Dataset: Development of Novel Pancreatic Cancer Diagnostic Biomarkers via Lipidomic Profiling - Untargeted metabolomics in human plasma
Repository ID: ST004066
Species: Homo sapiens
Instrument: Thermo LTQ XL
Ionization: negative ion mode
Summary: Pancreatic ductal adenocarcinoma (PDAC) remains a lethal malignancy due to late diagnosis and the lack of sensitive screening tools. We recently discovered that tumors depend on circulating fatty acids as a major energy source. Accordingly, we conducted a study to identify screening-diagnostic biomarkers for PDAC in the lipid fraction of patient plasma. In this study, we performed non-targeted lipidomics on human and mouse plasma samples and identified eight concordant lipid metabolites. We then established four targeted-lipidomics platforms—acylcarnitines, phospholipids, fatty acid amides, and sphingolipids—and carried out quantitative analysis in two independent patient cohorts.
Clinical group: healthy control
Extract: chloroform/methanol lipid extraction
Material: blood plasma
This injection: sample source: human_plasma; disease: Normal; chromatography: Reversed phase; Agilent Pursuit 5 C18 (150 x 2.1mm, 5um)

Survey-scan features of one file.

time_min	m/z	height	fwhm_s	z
5.74	243.2	3.8e4	20	-
5.78	299.3	3.8e4	14	-
5.79	381.3	3.9e4	4	-
5.80	271.2	3.9e4	24	-
5.83	243.2	4.5e4	32	-
5.85	91.0	5.8e4	13	-
5.85	293.2	5.4e4	29	-
5.85	229.2	5.3e4	23	-
5.85	257.2	4.8e4	21	-
5.85	215.2	3.9e4	33	-
5.90	113.0	5.3e5	29	-
5.90	103.0	6.8e4	13	-
5.90	201.1	5.5e4	22	-
5.92	863.6	2.8e4	4	-
5.93	181.0	8.1e4	23	-
5.93	187.1	7.0e4	37	-
5.93	249.0	6.4e4	19	-
5.93	729.6	4.0e4	6	-
5.95	699.6	3.3e4	4	-
5.95	131.1	3.1e4	37	-
5.98	159.1	4.6e4	58	-
6.03	719.5	1.8e5	6	1
6.06	643.6	5.1e4	5	-
6.06	654.6	3.3e4	5	-
6.09	653.6	7.6e4	6	-
6.15	745.5	2.0e5	8	1
6.16	187.1	3.5e4	5	-
6.19	554.5	1.8e4	3	-
6.26	173.1	1.2e5	47	-
6.26	187.1	6.4e4	8	-
6.26	145.1	5.2e4	58	-
6.26	157.0	3.0e4	16	-
6.26	285.2	2.3e4	10	-
6.26	271.2	2.3e4	19	-
6.26	219.0	2.2e4	9	-
6.27	181.0	5.1e4	17	-
6.27	249.0	3.8e4	14	-
6.27	103.0	3.2e4	8	-
6.27	239.1	2.1e4	5	-
6.34	580.5	2.4e4	3	-
